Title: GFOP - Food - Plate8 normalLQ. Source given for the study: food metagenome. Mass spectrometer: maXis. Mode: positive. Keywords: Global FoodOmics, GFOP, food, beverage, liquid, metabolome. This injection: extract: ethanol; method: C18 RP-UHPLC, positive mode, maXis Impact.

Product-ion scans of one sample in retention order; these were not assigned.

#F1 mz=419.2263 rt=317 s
Product m/z: 348.1433 361.1851 417.2457 363.1660 319.1031 349.1448 318.1344 386.1879 373.1885 346.1613 331.1404 362.1891 345.1556 419.2279 364.1682 320.1472 315.1464 374.1885 335.1665 333.1524 402.1841 358.1643 332.1447 320.1012 357.1514 417.1483 387.1945 330.1636 228.1335 347.1658 404.1979 401.1794 358.1365
int: 100 69 32 31 29 24 22 21 20 19 16 16 15 12 10 9 9 8 8 7 7 7 7 7 6 6 6 5 5 5 5 4 4

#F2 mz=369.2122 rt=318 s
Product m/z: 218.1512 202.1192 219.1549 152.0687 203.1232 134.0589 178.1227 176.1043 190.1166 174.0872 238.1197
int: 100 46 14 13 8 7 5 5 5 4 4

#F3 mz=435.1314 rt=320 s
Product m/z: 435.1311 356.1441 218.1509 357.1459 328.1136 202.1102 420.1095 258.1819 300.1244 422.2144 123.1171 349.1914 216.1215 433.2538 187.1009 304.1509 341.1202 433.1985 407.0991
int: 100 72 21 20 13 13 12 11 10 9 8 8 8 6 6 6 6 6 5

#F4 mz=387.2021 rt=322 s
Product m/z: 372.1794 344.1839 373.1810 387.2032 345.1874 327.1463 385.1960 370.1637 316.1493 374.1729 204.1357 357.1559 346.1804 344.1307 372.1059
int: 100 70 25 14 13 9 8 8 7 7 6 5 5 5 4

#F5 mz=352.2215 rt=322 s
Product m/z: 218.1519 202.1206 352.2195 266.1502 226.1203 174.0895 254.1502 294.1812 188.1038 268.1649 201.1143 240.1341 339.1759 253.1407 225.1118 239.1234 238.1228 216.1378 242.1529 280.1671 111.0797 269.1717 198.0904 215.1321 204.1366 176.1029 187.0957 228.1344 189.1122 162.0885 150.0895 252.1323 214.1218 203.1223 224.1032 294.1438
int: 100 49 42 34 29 24 22 20 20 20 19 15 14 13 13 13 12 11 11 10 10 10 9 9 8 8 8 7 7 7 7 7 6 6 6 6

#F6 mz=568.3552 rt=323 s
Product m/z: 568.3554 270.1808 387.2025 328.1886 256.1675 202.1061 229.1399 269.1737 310.1764 242.1492 109.1015 566.3289 258.1459 226.1205 311.1799 201.1093 256.1254 133.0866 271.1841 165.1285 240.1348 188.1025 296.1555 550.3439 214.1122 548.3580 388.1983 216.1263 243.1354 119.0826 314.1678 150.0922 376.1593 565.3328 268.1698 401.2153
int: 100 27 12 10 9 6 6 6 6 6 6 6 5 5 5 4 4 4 4 4 4 4 4 4 4 3 3 3 3 3 3 3 3 3 3 3

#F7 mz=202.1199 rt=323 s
Product m/z: 174.0894 202.1188 145.0882 146.0961 161.0836 170.0778 175.0931 171.0837 173.0800 159.0679 165.0797 186.0840
int: 100 25 15 13 12 10 7 7 7 6 5 5

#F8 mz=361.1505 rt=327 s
Product m/z: 242.1150 361.1499 304.1171 227.0903 243.1184 333.1545 319.1411 120.0433 318.1330 174.0887 317.1229 214.1221 199.0980 228.0948
int: 100 41 29 23 12 10 8 6 6 6 5 5 4 4

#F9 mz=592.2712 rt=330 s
Product m/z: 202.1209 216.1362 203.1230 217.1430
int: 100 18 14 8

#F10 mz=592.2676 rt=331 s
Product m/z: 202.1207 216.1353 203.1246 217.1419 188.1050 592.2703
int: 100 22 15 10 4 4

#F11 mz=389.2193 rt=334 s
Product m/z: 389.2172 374.1953 375.1999 344.1887 360.1822 376.2028 364.1498 387.2032 346.1671 359.1716
int: 100 88 25 7 6 4 4 4 4 4

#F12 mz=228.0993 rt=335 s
Product m/z: 185.1174 170.0942 185.0830 213.1143 213.0768 186.1234 212.0760 171.1004 168.0816 170.0540 211.0981 169.0916
int: 100 55 41 19 18 17 8 8 7 7 5 5

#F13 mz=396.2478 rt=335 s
Product m/z: 396.2495 394.1993 364.1474 381.2262 252.1347 379.1758 253.1390 394.2751 382.2293 346.1382 239.1262 365.1480 288.1033 278.1180 336.1262 379.1261 200.1074
int: 100 55 40 39 36 20 17 14 12 11 9 9 9 9 7 6 5

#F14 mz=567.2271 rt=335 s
Product m/z: 405.1764 270.1459 406.1799 271.1487 407.1822
int: 100 27 26 6 4

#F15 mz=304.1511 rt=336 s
Product m/z: 242.0782 274.1036 198.0890 200.1055 200.0703 275.1069 243.0807 257.1026 256.0946 214.0835 201.1105 199.0947 230.1158 227.0905 259.1143 258.1025 216.1026 272.1235
int: 100 81 38 36 16 15 14 10 10 9 9 9 8 8 7 7 5 4

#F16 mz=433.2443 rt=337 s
Product m/z: 375.2028 332.1475 331.1399 376.2051 347.1712 360.1783 345.1558 359.1708 333.1511 346.1631 344.1858 315.1477 329.1592 330.1682 361.1843 311.0763 348.1763 294.1323
int: 100 52 33 32 27 20 18 17 13 12 9 8 7 5 5 5 5 5

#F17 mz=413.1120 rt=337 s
Product m/z: 174.0892 413.1119 178.1210 304.1169 215.0786 385.0825 217.0952 303.1096 289.0925 245.1242 189.1013 216.0850 410.2656 244.1133 175.0941 305.1222 157.1211 179.1254 105.0317 218.0791 276.1186 345.1515 153.0005 243.1113 275.1134 168.9942 305.0904 246.1253 203.0901 279.1137 290.1022 202.0716 411.2686 231.1228 227.0903 278.1107
int: 100 72 64 58 47 41 36 32 32 23 22 19 18 15 15 14 14 14 13 13 12 11 11 11 11 10 9 9 8 8 8 8 7 7 7 7

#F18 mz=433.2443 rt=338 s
Product m/z: 375.2017 332.1484 376.2059 360.1796 331.1413 347.1707 359.1722 346.1647 345.1560 401.1453 333.1507 315.1456 329.1613 344.1844 431.1898 373.1540 402.1471 361.1833 416.1728 330.1699 348.1741 311.0739 415.2294 433.2459 401.2221 304.1158
int: 100 47 30 27 25 22 17 17 16 14 14 12 10 10 9 8 8 7 7 7 6 6 5 5 4 4

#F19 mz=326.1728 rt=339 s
Product m/z: 315.1580 201.1130 216.1374 202.1188 287.1242 173.0819 314.1330 296.1242 186.0891 172.0720 295.1024 188.1030 312.1681 217.1427 145.0489 258.1230 203.1202 294.1091 306.1748 311.1732 259.1278
int: 100 88 31 20 18 16 13 11 11 10 7 7 7 6 5 5 5 4 4 4 4

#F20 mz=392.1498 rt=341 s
Product m/z: 220.0765 145.0492 205.0546 317.1285 173.0790 221.0798 318.1339 103.0383 377.1952 303.1089 374.1911 390.2191 360.2512 187.0943 377.1495 146.0528
int: 100 84 43 35 21 10 8 8 6 6 6 5 5 5 5 4

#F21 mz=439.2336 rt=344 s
Product m/z: 424.2099 425.2135 381.1915 439.2332 396.2178 382.1942 397.2211
int: 100 36 36 20 17 11 5

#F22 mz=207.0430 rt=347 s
Product m/z: 179.0481 144.0803 181.0464 178.0416 180.0396 143.0760
int: 100 50 22 10 6 5

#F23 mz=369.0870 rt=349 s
Product m/z: 326.0688 354.0634 247.0841 327.0724 355.0664 369.0865 328.0667 201.1134 186.0899 248.0877 262.1064
int: 100 70 29 17 13 10 6 6 5 5 5

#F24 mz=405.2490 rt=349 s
Product m/z: 349.1879 405.2504 350.1913 332.1612 319.1411 347.1718 188.0960 389.2191 202.1218 375.2053 333.1650 390.2243 334.1655 178.1208 203.1180 308.1600 174.0897 320.1427 173.0816 348.1766 317.1350 204.1373
int: 100 34 24 19 19 17 14 14 12 11 9 9 7 7 6 6 6 5 5 5 4 4

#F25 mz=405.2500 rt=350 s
Product m/z: 349.1878 405.2498 350.1916 332.1616 319.1414 347.1726 188.0970 375.2036 333.1632 334.1658 178.1221 390.2259 202.1206 308.1626 389.2180 320.1441 174.0899 348.1770 203.1173 317.1399 321.1935 173.0827
int: 100 38 28 25 20 17 15 10 10 9 9 8 7 7 7 6 5 5 5 4 4 4

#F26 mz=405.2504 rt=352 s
Product m/z: 349.1880 405.2498 332.1617 319.1415 350.1916 347.1725 188.0956 375.2036 178.1212 333.1616 334.1659 308.1616 174.0893 317.1410 202.1205 320.1464 390.2263 204.1365 203.1173 348.1766 321.1938 331.1770
int: 100 30 28 25 24 18 17 12 10 10 9 9 6 6 6 5 5 5 5 4 4 4

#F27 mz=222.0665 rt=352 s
Product m/z: 179.0483 207.0428 181.0442 164.1069 174.0902 180.0512 135.0658 144.0814 136.0755 209.0376 145.0861 188.1042 222.0663 178.0337
int: 100 28 18 17 8 8 6 6 6 5 5 5 4 4

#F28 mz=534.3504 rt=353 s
Product m/z: 532.3361 534.3537 296.1969 352.2225 254.1510 269.1717 230.1501 268.1654 506.3238 351.2108 514.3220 308.2006 311.1788 256.1634
int: 100 16 16 10 9 8 8 7 6 6 5 5 4 4

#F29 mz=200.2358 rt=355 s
Product m/z: 200.2356 174.0901 145.0874 144.0788 173.0829 131.0679 146.0953
int: 100 61 6 5 5 4 3

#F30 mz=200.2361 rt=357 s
Product m/z: 200.2364 174.0900 158.0967 159.1048 145.0858 146.0917 173.0818 159.0673 144.0745 158.0583
int: 100 86 17 13 11 8 7 6 5 5

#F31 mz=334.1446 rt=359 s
Product m/z: 203.0927 218.1156 205.0540 202.0845 204.0960 219.1221 174.0912 212.1035 149.0587 189.0614 216.0823 206.0589 218.0606 230.0817 220.0761 244.0756 187.0980 322.0911
int: 100 64 29 20 12 11 10 8 7 5 5 5 5 5 5 4 4 4

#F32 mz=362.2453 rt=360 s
Product m/z: 362.2449 319.1907 330.1343 320.1967 225.1613 169.1004 348.1813 329.1262 334.2117 290.1546 319.1500 201.1129 331.1371 321.1982 349.1848 347.1335 292.1645 291.1526 226.1678 301.1295 335.1734
int: 100 10 6 5 4 3 3 1 1 1 1 1 1 1 1 1 1 1 1 1 1

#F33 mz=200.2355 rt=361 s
Product m/z: 174.0904 159.1020 158.0951 145.0872 187.0963 173.0844 198.0911 146.0952
int: 100 22 14 11 7 6 6 5

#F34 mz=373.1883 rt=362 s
Product m/z: 346.1744 362.1966 373.1890 343.1387 357.1565 172.1107 361.1937 347.1714 358.1637 333.1551 341.1593 341.1239 266.1513 200.1038 344.1437 320.1473 201.1174 355.1751 173.1174 186.0907 342.1281 349.1832 356.1639 188.1054 348.1808 309.1545 145.0496 240.1359
int: 100 78 73 37 37 32 28 26 23 23 20 16 16 15 14 13 13 13 12 12 12 12 11 11 11 10 9 8

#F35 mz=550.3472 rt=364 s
Product m/z: 550.3469 270.1832 310.1771 256.1668 326.2074 548.3688 202.1204 135.0797 328.1872 242.1523 271.1830 311.1835 191.1427 530.3599 228.1361 254.1512 327.2136 269.1739 282.1821 216.1365 268.1669 240.1340 256.1327 308.2016 215.1290 312.1895 241.1432 255.1584 214.1232 230.1520 226.1214 257.1677 201.1130 298.1782 217.1440 203.1248
int: 100 33 19 19 17 16 9 9 8 7 7 6 5 5 5 4 4 4 4 4 4 4 3 3 3 3 3 3 3 3 3 3 3 3 3 3

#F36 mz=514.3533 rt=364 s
Product m/z: 171.1368 172.1403 500.2088 294.1806
int: 100 14 9 6

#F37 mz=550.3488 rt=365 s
Product m/z: 550.3483 270.1831 310.1782 326.2087 548.3675 256.1682 135.0803 271.1867 202.1212 328.1881 242.1537 311.1830 191.1427 327.2157 215.1306 214.1199 228.1344 216.1365 226.1201 240.1376 256.1302 241.1432 254.1517 282.1835 268.1678 165.1272 329.1919 255.1597 269.1742 532.3329 230.1537 298.1812 325.1996 203.1246 258.1481 201.1150
int: 100 44 24 22 15 13 10 10 9 9 9 8 6 5 5 5 5 5 5 5 4 4 4 4 4 3 3 3 3 3 3 2 2 2 2 2

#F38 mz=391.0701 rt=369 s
Product m/z: 376.0457 391.0710 377.0500 271.0505 359.1329 331.1416 378.0458 357.1526 346.1545 374.1525
int: 100 54 26 8 7 6 5 4 4 4

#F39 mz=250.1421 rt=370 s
Product m/z: 150.0544 179.0929 151.0620 136.0388 180.0968
int: 100 68 48 15 7

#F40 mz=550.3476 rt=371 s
Product m/z: 550.3474 270.1842 195.1251 328.1894 165.1260 202.1215 271.1884 323.2569 363.2296 310.1773 548.3635 228.1384 133.0862 256.1685 171.1375 291.2071 89.0602 242.1529 215.1312 319.1956 254.1540 226.1209 256.1300 326.2044 218.1539 214.1219 216.1357 230.1511 298.1800 217.1377 227.1234 145.1048 345.2151 393.2049 229.1432 240.1393
int: 100 29 18 17 15 10 10 9 9 8 7 7 7 7 6 6 6 6 6 5 5 5 5 5 5 4 4 4 4 4 4 4 4 4 3 3
